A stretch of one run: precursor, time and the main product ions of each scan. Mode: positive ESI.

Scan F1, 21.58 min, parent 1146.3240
267.0820 99
297.1996 75
355.0012 261
429.1994 77
430.1530 128
504.2435 109
623.3558 69
768.5656 91
960.6418 56
1011.7294 72
1057.6415 102
1088.1361 111
1111.1406 407
1112.3180 999

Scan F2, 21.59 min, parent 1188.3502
562.6304 296
619.3632 90
768.8306 675
783.8120 141
955.6438 128
1001.8527 377
1073.7692 244
1076.8497 385
1099.0858 297
1104.6991 999
1129.8400 251
1170.9598 137
1172.2539 156

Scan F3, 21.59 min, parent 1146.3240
355.1232 407
429.0476 542
445.2593 114
492.4048 97
503.1974 190
519.2656 71
889.2600 64
980.6450 131
1028.8868 67
1061.8137 242
1087.9844 65
1110.1488 283
1111.1934 999
1128.6173 91

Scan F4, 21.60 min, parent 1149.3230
325.1227 170
356.2185 513
429.1249 316
430.2010 387
503.1690 382
769.8109 151
1033.8226 227
1064.5574 157
1091.5103 523
1096.1324 175
1098.1495 325
1113.2938 289
1114.2928 999
1132.0770 375

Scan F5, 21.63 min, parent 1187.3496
723.5203 322
819.4367 400
1044.3905 334
1098.9939 486
1102.7520 799
1105.2761 423
1127.4747 822
1128.6610 752
1129.5769 999
1149.6753 414
1150.9958 427
1151.5986 449
1154.9520 752
1169.6738 552

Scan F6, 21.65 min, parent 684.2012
147.0657 107
149.0449 197
207.0325 121
221.0845 398
225.0431 176
239.0950 76
266.9991 105
281.0512 185
285.0098 110
341.0179 999
355.0703 563
359.0287 451
400.9849 142
429.0887 328

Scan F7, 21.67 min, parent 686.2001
149.0448 395
221.0842 637
225.0432 298
281.0511 239
341.0176 963
342.0179 605
343.0152 999
355.0699 523
356.0707 295
357.0675 556
359.0283 453
360.0286 250
361.0258 485
431.0867 448

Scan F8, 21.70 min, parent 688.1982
340.9858 60
342.9903 165
344.0688 62
345.1203 61
356.0629 58
357.0446 228
358.1204 127
359.1181 111
429.0424 154
430.1081 312
431.0440 999
432.0452 626
433.0588 958
671.2313 62

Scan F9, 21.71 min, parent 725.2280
250.2457 231
264.2118 291
311.2986 674
312.2514 171
544.5024 999
545.5866 408
562.6641 285
563.6581 195
665.2067 144
681.3629 391
682.4222 265
689.2983 144
707.4307 838
708.6335 327

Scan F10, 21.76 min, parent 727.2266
146.9816 999
234.8924 94
263.7766 100
297.2114 83
330.6633 95
580.5327 224
602.5202 194
710.4841 271

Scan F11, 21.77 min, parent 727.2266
580.5433 53
601.4890 153
602.5128 999
603.5581 282
666.2889 47
667.4533 86
669.5888 44
683.5389 67
691.4254 99
698.4971 88
708.6647 61
709.7799 176
710.4863 478
718.1643 33

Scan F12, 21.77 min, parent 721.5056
137.8451 82
146.9827 119
184.0732 999
239.8167 114
321.7717 95
457.0502 88
556.3227 82
651.7539 90
660.5908 101
706.0970 96

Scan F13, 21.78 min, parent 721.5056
184.1026 345
283.2808 195
465.4338 171
469.3415 192
575.5009 210
597.6479 286
636.2332 210
637.0312 233
661.6415 546
662.9666 187
663.6105 323
685.4193 388
703.5892 999
704.4733 447

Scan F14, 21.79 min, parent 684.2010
147.0657 120
149.0448 210
207.0323 119
221.0843 429
225.0430 175
239.0951 84
266.9993 105
281.0511 189
285.0097 119
341.0177 999
355.0701 556
359.0285 439
400.9846 141
429.0884 339

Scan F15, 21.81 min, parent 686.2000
149.0447 375
221.0843 585
225.0431 192
281.0511 201
341.0177 875
342.0182 446
343.0151 999
355.0699 479
356.0709 253
357.0672 547
359.0289 374
360.0286 197
361.0262 406
431.0861 392

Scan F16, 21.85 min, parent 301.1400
171.1722 79
200.1129 56
219.1076 61
227.1904 107
240.3003 999
241.2431 99
242.0281 87
245.1326 117
255.2314 188
259.2358 148
284.2530 80

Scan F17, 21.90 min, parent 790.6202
184.0284 999
185.0142 248
186.0258 90

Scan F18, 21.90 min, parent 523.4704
97.1288 7
109.0939 33
123.0759 57
125.1302 12
137.0838 44
151.1229 17
183.1883 10
211.1771 200
221.2191 20
239.2329 181
267.3167 9
523.4767 999

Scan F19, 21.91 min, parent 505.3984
90.0272 266
157.0721 255
179.9009 303
234.1992 254
294.2546 434
446.2703 545
447.2873 999

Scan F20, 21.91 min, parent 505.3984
221.1694 100
253.0896 90
282.9969 67
294.3037 207
407.1574 95
445.2475 228
446.3095 415
447.2744 999
473.4703 68
475.8433 88
487.5755 582
488.4273 491
496.7621 723
497.4608 438

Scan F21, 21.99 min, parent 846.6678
122.0482 59
146.9822 136
184.0733 881
245.0709 55
269.7630 56
277.9672 56
300.0147 62
388.2268 65
420.3109 70
445.2708 85
504.3447 999
506.3608 398
627.5206 58
785.5714 64

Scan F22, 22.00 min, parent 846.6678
184.0146 61
504.4200 652
506.3611 217
757.9272 105
759.0333 88
786.6080 51
787.6167 327
788.6708 999
810.6198 311
811.6663 103
817.2333 84
827.8463 56
828.6578 96
829.6219 41

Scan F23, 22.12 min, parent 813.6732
184.0433 999
185.0215 262
186.0296 89
753.6006 37
754.5646 51
794.8398 23
795.6836 273
796.5896 40

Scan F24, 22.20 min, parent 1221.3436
281.0816 131
341.1185 52
355.0155 218
356.0963 82
371.1283 131
429.0617 188
430.0436 64
431.1602 210
503.1524 100
504.1626 57
505.2397 141
1171.2578 85
1185.7463 88
1187.1995 999

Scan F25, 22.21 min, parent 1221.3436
281.1111 80
341.0511 77
355.1580 202
356.0653 181
429.0948 397
430.0332 223
445.2122 78
503.1185 260
504.1339 185
519.0104 61
964.2089 72
1170.3561 188
1185.2911 256
1186.2468 999

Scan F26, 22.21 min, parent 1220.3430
281.0298 230
295.1835 52
299.2862 60
341.0597 148
355.1002 371
371.0637 74
429.0461 631
445.1723 125
503.1230 395
519.1401 53
651.2711 44
1169.1547 112
1183.8969 164
1185.1794 999

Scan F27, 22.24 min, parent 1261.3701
965.0818 109
1145.9722 321
1172.8854 999
1208.6527 710
1224.9645 130
1242.9637 102

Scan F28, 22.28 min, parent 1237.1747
938.9296 30
1027.0359 47
1100.9038 420
1114.0275 39
1115.0416 350
1129.4275 80
1130.9600 800
1188.4019 173
1189.1416 999
1201.9202 33
1203.0469 423
1205.0508 211
1220.9224 568
1221.6893 42

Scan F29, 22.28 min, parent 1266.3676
772.4229 657
1020.7516 587
1045.6858 743
1072.9731 818
1120.8521 637
1126.8883 974
1159.1847 707
1174.0253 779
1176.9564 719
1178.0544 948
1206.4014 754
1208.5851 999
1215.0562 591
1231.0160 747

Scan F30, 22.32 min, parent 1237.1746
1012.0568 33
1025.1501 43
1026.0529 51
1100.0488 391
1113.1755 48
1114.1337 364
1129.4381 176
1130.1649 625
1186.9668 81
1188.1659 999
1202.1442 454
1204.2262 171
1219.4155 141
1220.2125 368

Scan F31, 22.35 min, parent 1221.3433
281.0929 73
324.9433 100
340.8623 73
355.1057 179
356.3124 124
372.1387 82
429.3601 203
430.1494 118
431.0607 66
445.1430 66
503.9940 76
505.2948 108
576.9062 87
1187.1495 999

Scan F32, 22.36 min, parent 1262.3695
484.4216 384
953.0970 209
1101.0802 556
1123.7875 409
1145.1051 368
1166.3071 574
1178.0234 224
1179.0300 447
1190.6713 208
1201.1127 293
1206.1702 215
1206.8535 243
1230.2639 436
1245.0332 999

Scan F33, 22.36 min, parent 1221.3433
356.3735 165
371.0400 211
429.1879 514
430.2456 135
504.1995 137
526.3680 117
577.9877 149
813.7264 229
964.2618 173
1031.9572 145
1032.8995 227
1136.6746 113
1163.5729 184
1186.1809 999

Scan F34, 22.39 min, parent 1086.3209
324.9661 259
355.0248 282
429.0398 285
502.9579 147
720.2353 242
806.5721 151
973.3559 198
1002.8378 218
1011.6885 130
1028.0175 144
1029.8479 999
1037.5874 178
1038.4161 191
1052.0219 359

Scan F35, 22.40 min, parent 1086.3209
355.0101 240
429.1152 137
759.7039 60
773.4356 72
970.2801 74
1000.5972 118
1001.6373 100
1028.7272 999
1034.7288 82
1035.8074 124
1037.2439 231
1051.4780 95
1068.1857 94
1070.1428 76

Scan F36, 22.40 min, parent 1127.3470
782.9497 307
867.9844 651
883.8223 349
982.2595 543
1038.3676 283
1040.1436 912
1052.6549 250
1068.7672 723
1070.7334 653
1074.7544 287
1076.8350 311
1098.9351 454
1110.2388 717
1110.9077 999

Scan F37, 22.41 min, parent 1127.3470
509.0064 581
510.2473 623
962.9091 337
965.1753 451
1039.2150 626
1042.6674 348
1055.8884 398
1067.5858 377
1068.8286 970
1071.2131 323
1095.6190 431
1096.8025 373
1108.8082 999
1109.7283 909

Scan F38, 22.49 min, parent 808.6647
110.0500 55
146.9815 93
184.0733 999
185.0768 223
186.0775 200
262.2532 217
264.2678 91
522.5232 53
579.9556 59
625.5714 477
663.9431 52
664.6805 53
749.5683 212
790.4722 102

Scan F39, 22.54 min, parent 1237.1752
1027.0612 57
1100.2822 102
1101.1221 301
1115.2544 330
1131.2289 74
1153.6927 55
1187.9196 80
1189.2351 999
1201.8870 84
1203.2010 215
1205.1039 852
1219.4413 85
1220.5840 380
1221.3536 490

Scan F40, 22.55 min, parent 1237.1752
859.3347 62
1024.9399 64
1025.9949 153
1099.0521 130
1100.0647 440
1113.9148 372
1151.9761 71
1187.4470 162
1188.1495 962
1200.2620 82
1202.0358 339
1203.9019 999
1218.9240 100
1220.0986 641

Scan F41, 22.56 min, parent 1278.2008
837.7610 554
1014.0793 662
1023.7235 433
1090.9008 822
1100.1865 536
1102.6312 584
1158.6908 678
1190.9326 551
1193.9153 999
1218.8823 579
1219.9225 550
1221.9543 666
1243.7273 868
1261.0205 701

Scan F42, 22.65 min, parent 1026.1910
120.9660 386
147.0656 168
149.0448 328
221.0843 321
374.2068 377
400.9850 167
460.9514 180
534.9697 187
594.9364 291
652.5377 290
654.9030 171
673.5156 408
674.5195 999
728.9228 574

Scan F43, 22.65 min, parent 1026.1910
374.1585 102
375.1648 50
674.5203 39
743.4040 37
744.4497 76
771.5352 218
772.4993 566
773.4799 120
816.9771 19
831.0129 29
905.0457 246
919.0591 19
993.0491 999
1009.0115 198

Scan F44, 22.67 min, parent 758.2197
147.0657 228
149.0449 403
207.0324 121
221.0844 445
225.0431 191
281.0512 999
299.0619 415
326.9660 129
341.0179 720
344.9765 100
355.0702 388
359.0286 324
415.0369 490
429.0886 148

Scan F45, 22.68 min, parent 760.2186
147.0656 340
149.0448 568
221.0843 521
281.0511 999
282.0516 433
283.0483 322
299.0617 413
341.0177 577
342.0182 365
343.0154 342
355.0701 302
415.0366 313
416.0371 263
417.0354 284

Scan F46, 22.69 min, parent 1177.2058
952.9828 149
967.0902 164
1039.4772 67
1040.9541 999
1054.9755 182
1071.1462 110
1128.1884 129
1129.1793 976
1142.1686 173
1143.0938 897
1144.4253 79
1145.1237 180
1160.5039 106
1161.1370 378

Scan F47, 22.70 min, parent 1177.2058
952.0941 159
966.0038 229
1039.2240 278
1040.1101 975
1053.3889 69
1054.1901 130
1070.1437 122
1092.0006 93
1127.2811 143
1128.0814 898
1140.6953 55
1141.9827 999
1144.0157 237
1160.0593 324

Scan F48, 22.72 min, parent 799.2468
184.0233 999
547.4630 21
738.9330 28
739.7206 115
740.6785 20
741.8601 10
750.6136 11
781.6735 195

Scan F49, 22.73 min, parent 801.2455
184.0528 999
185.0632 106
185.9741 15
547.3272 10
548.4308 27
549.3306 12
724.7365 13
740.7889 12
741.6710 18
742.8788 25
765.3803 17
782.2082 17
782.8770 159
783.8585 67

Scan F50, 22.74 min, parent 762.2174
281.0595 718
282.0431 578
283.0562 837
284.0423 290
429.1498 190
430.1213 226
431.1262 634
432.1122 373
433.1116 309
504.1702 412
505.1553 999
506.1466 874
507.1596 689
638.6537 596

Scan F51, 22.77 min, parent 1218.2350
410.9245 54
569.3533 91
574.3094 82
593.3531 999
919.5236 69
935.6552 74
1134.0463 76
1157.8826 52
1159.9509 92
1160.8887 171
1183.9308 128
1201.9469 38
1203.3453 44
1210.8828 84

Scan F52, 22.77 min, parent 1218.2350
573.2016 999
574.1698 305
597.2476 289
822.6324 267
890.6895 340
1055.4012 338
1099.5232 462
1102.6783 407
1157.7863 312
1158.6200 571
1160.6028 628
1174.8469 565
1184.0400 353
1199.8931 639

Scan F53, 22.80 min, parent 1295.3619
281.0727 86
340.9957 129
355.0739 319
356.1038 111
357.0662 75
428.9739 204
429.9865 177
431.0620 70
503.0942 166
505.0691 76
1245.1560 131
1259.1372 127
1260.1663 268
1261.1669 999

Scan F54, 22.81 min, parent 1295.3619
341.0758 101
342.0494 93
355.1206 360
356.1128 64
428.9464 288
430.1777 215
503.0957 297
504.1669 157
520.1277 60
1243.1830 75
1243.9681 50
1259.5171 692
1260.3472 999
1276.2900 46

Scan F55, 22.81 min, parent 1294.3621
281.1813 122
325.1231 103
327.0151 58
341.0641 101
355.0715 449
429.1190 600
445.1482 105
503.1674 310
575.8959 48
577.1595 60
1020.3569 61
1257.6100 148
1258.5065 319
1259.3235 999

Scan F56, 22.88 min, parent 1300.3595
1241.9532 999
1242.9156 801
1265.3652 908

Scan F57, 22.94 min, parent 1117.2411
497.3101 422
833.7917 400
906.6521 581
907.4212 292
981.2346 428
995.2208 999
1059.8414 427
1060.9451 276
1069.0245 982
1075.8613 362
1082.0066 295
1083.2255 443
1085.2932 524
1101.1221 638

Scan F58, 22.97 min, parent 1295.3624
341.0630 307
355.0009 355
429.1024 597
430.2299 298
504.1686 245
799.7322 226
1162.9584 253
1177.8706 465
1211.4438 518
1238.7797 241
1260.2255 296
1260.9750 999
1261.5811 465
1277.8618 385

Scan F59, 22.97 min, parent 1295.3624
354.9088 262
429.0336 224
503.0473 190
613.4694 166
948.1144 182
1175.9993 236
1177.6039 175
1210.0566 377
1236.8680 382
1237.8538 301
1251.4127 205
1259.7815 355
1260.4303 999
1277.0403 268

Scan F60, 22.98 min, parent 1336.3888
928.6093 312
1084.9694 290
1161.9479 327
1176.2932 281
1180.0752 353
1222.8890 540
1248.0018 326
1249.1959 426
1250.2167 682
1252.9462 467
1280.9213 432
1282.1100 413
1300.6393 533
1320.2275 999

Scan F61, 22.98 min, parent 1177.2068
509.1840 999
510.2428 110
802.6100 92
819.4531 96
954.0323 151
1041.6481 129
1062.9199 142
1071.0491 130
1117.8706 160
1118.7632 107
1128.7477 154
1143.2723 136
1160.0173 120
1161.1295 381

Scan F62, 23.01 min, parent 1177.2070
509.2454 999
1012.3882 168
1032.0104 184
1032.8693 182
1040.4668 189
1058.0599 199
1092.7819 434
1118.8917 405
1127.3743 241
1132.0492 157
1141.9119 287
1142.8672 196
1144.2021 214
1160.0970 613

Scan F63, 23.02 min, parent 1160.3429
340.9772 122
355.2720 136
429.0634 148
810.8953 111
872.7554 101
907.9282 125
1033.9495 115
1098.8163 138
1101.6333 306
1103.9142 156
1110.4927 184
1112.1866 999
1125.5443 298
1126.3663 142

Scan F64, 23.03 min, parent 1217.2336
573.2775 999
574.2952 257
606.1435 61
898.7662 68
933.6872 72
1030.9126 203
1102.1376 65
1132.7853 105
1158.0524 111
1159.8074 267
1160.7708 225
1162.5671 74
1182.1647 125
1200.2112 186

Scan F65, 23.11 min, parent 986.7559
254.1810 999
282.2780 251
374.2094 55
375.1614 15
635.6005 101
705.5364 19
718.6161 12
731.5395 65
732.5303 179
733.5505 176
927.7202 12
968.1718 15
968.9224 15
969.6135 18

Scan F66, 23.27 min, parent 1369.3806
324.9675 77
341.0266 47
355.0149 277
356.1711 59
429.0916 303
430.1993 99
431.0827 58
503.1473 77
504.0613 63
505.1840 92
520.1853 56
1333.1810 186
1334.0319 166
1335.0548 999

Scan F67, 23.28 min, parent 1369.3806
341.0779 148
355.1854 410
356.0774 123
371.0775 75
429.1638 438
430.1531 189
445.2206 87
503.1779 217
504.1166 128
1095.8662 62
1331.3392 70
1332.4368 146
1333.4668 529
1334.3638 999

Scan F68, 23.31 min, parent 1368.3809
281.0737 109
325.0188 186
338.9858 64
341.1080 256
355.0831 578
429.0515 999
445.1165 282
503.0840 356
799.4141 95
1316.5281 188
1331.3793 212
1332.3074 365
1333.3152 658
1349.9220 68

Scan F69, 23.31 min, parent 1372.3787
340.9777 150
355.0420 139
372.0505 77
429.1042 140
429.9842 133
431.1908 102
432.1507 59
503.1142 168
505.0750 123
506.0813 75
1097.6635 63
1320.5565 85
1336.2146 393
1337.2170 999

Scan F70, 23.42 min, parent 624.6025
155.0919 475
157.1612 450
195.0564 589
211.0835 279
313.1764 553
437.3166 359
564.5479 654
566.6444 905
568.4353 710
588.4287 428
596.2333 319
606.8104 999
607.4335 829
616.4288 893

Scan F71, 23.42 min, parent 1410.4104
344.3317 642
504.0718 377
1018.8702 999
1089.9753 463
1090.8170 693
1139.7209 573
1144.9658 820
1207.8767 337
1269.2883 335
1275.5912 596
1350.4003 776
1376.8087 701
1390.7427 528
1392.7290 331

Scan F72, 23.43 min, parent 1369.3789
281.0159 176
355.0484 380
357.0265 156
371.1923 177
429.1526 334
431.1820 163
503.1553 324
1091.3433 184
1310.0206 213
1334.3947 608
1335.2966 999
1351.7668 210
1352.9645 165
1369.3643 216

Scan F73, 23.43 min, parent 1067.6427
657.5581 12
843.3939 40
899.4575 228
940.5003 10
955.5189 999
1011.5804 120
1067.6346 19

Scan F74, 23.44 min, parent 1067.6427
955.6726 161
956.6444 112
1011.7878 999
1012.6202 668

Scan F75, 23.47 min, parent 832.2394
147.0658 82
149.0450 152
221.0846 376
225.0433 85
239.0951 74
281.0514 409
285.0099 67
299.0620 170
341.0182 210
355.0704 999
359.0288 93
400.9851 80
415.0371 228
429.0889 109

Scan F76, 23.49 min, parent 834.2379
147.0656 213
149.0449 445
221.0845 785
222.0845 211
281.0511 650
282.0514 222
283.0485 266
285.0097 204
299.0617 293
341.0176 315
343.0155 227
355.0701 999
356.0710 533
357.0680 618

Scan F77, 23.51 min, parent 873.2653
689.3060 202
787.7030 502
788.5836 221
796.8905 181
812.9432 999
813.8433 244
814.8344 438
815.5421 198
838.0147 381
838.7545 159
842.9577 237
854.7980 386
855.7473 958
856.6474 215

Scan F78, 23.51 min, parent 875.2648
463.4127 188
576.3346 212
597.8257 246
689.6749 263
703.5331 234
712.3404 161
812.8456 279
815.5381 999
816.7835 456
839.5562 261
840.6745 374
852.6328 283
856.9516 350
857.9479 194

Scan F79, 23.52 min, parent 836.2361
280.9617 178
282.0540 112
283.0995 190
355.0232 469
356.0472 534
357.0380 999
358.0570 388
359.0630 291
431.0701 152
505.0797 201
507.1265 112
776.5730 385
777.6573 205
819.2561 128

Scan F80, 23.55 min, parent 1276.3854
474.4803 212
1156.6819 468
1161.2290 226
1188.0712 337
1189.1141 999
1192.5468 925
1217.3535 485
1219.7612 374
1223.8210 292
1231.7090 355
1238.8497 308
1241.0361 287
1258.9131 215
1259.9199 888

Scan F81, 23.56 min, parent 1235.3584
429.1166 272
855.7903 212
952.7762 211
1091.6135 299
1120.4669 332
1150.7894 438
1154.8074 190
1175.9927 434
1177.8494 485
1178.8618 279
1186.2135 309
1187.1915 999
1201.0935 199
1218.0273 235

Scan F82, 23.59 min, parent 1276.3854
929.0556 288
947.9070 243
948.7380 255
1114.0697 411
1160.6104 290
1188.1221 999
1190.9866 302
1215.8569 474
1216.9260 457
1217.8080 463
1218.9330 594
1226.0605 237
1258.1718 320
1259.2206 606

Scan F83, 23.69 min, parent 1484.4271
375.0495 666
488.9422 313
715.4736 999
718.5397 564
956.8143 594
1122.0551 684
1185.9332 475
1395.0082 978
1401.1620 310
1427.4180 320
1441.9757 348
1449.3086 560
1451.9924 632
1465.9604 389

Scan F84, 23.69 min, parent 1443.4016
327.0424 68
341.0260 140
343.0875 85
355.1606 254
356.1357 128
357.0819 108
429.1180 348
430.1110 187
431.1329 120
503.2485 200
504.1409 118
1187.3690 60
1408.1615 412
1409.2649 999

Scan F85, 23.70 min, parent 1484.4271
728.5958 562
1063.6962 503
1086.3572 851
1104.3000 494
1133.8372 496
1335.9745 537
1343.3052 703
1356.9148 671
1365.8163 999
1399.8876 788
1418.3230 476
1421.8025 529
1424.1659 941
1448.9719 523

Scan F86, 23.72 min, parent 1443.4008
340.8998 174
342.0856 110
355.1592 542
356.1501 125
371.1087 121
429.2051 434
429.9836 223
503.0909 363
577.1536 90
1333.7356 108
1391.6825 127
1406.4933 269
1407.3947 275
1408.2562 999

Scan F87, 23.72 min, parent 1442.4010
341.0872 203
354.9623 465
370.9850 49
429.1277 528
445.1227 81
503.1594 441
725.1996 56
799.1826 73
1185.1517 132
1391.2103 53
1391.9598 55
1404.4932 46
1405.9772 343
1407.0463 999

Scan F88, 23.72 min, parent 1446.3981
341.0018 249
342.0621 158
355.1758 528
356.1322 161
357.1375 237
429.1363 315
430.9487 656
432.0339 191
503.1155 233
505.2744 174
1188.0349 118
1409.1790 168
1410.6361 934
1411.3070 999

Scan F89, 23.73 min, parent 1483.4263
1119.0599 272
1146.3955 542
1192.0431 999
1254.2181 940
1261.4528 785
1328.1061 665
1341.6583 906
1357.9041 736
1392.4940 481
1395.2122 377
1419.8522 922
1425.8706 487
1450.7297 793
1466.0001 467

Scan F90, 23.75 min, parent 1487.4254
341.0130 102
1063.4290 408
1150.3109 624
1159.3118 229
1324.7228 180
1430.3157 999
1445.2343 760
1452.0593 940
1468.8921 228
1471.0406 745

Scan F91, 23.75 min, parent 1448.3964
144.0979 871
174.8015 798
365.1086 881
390.2740 893
554.6804 793
706.5666 952
758.1002 904
870.1045 866
883.5782 884
1030.2533 999
1163.7021 888
1219.9231 837
1236.2527 905
1337.5496 958

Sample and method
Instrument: LTQ Velos ETD
Preparation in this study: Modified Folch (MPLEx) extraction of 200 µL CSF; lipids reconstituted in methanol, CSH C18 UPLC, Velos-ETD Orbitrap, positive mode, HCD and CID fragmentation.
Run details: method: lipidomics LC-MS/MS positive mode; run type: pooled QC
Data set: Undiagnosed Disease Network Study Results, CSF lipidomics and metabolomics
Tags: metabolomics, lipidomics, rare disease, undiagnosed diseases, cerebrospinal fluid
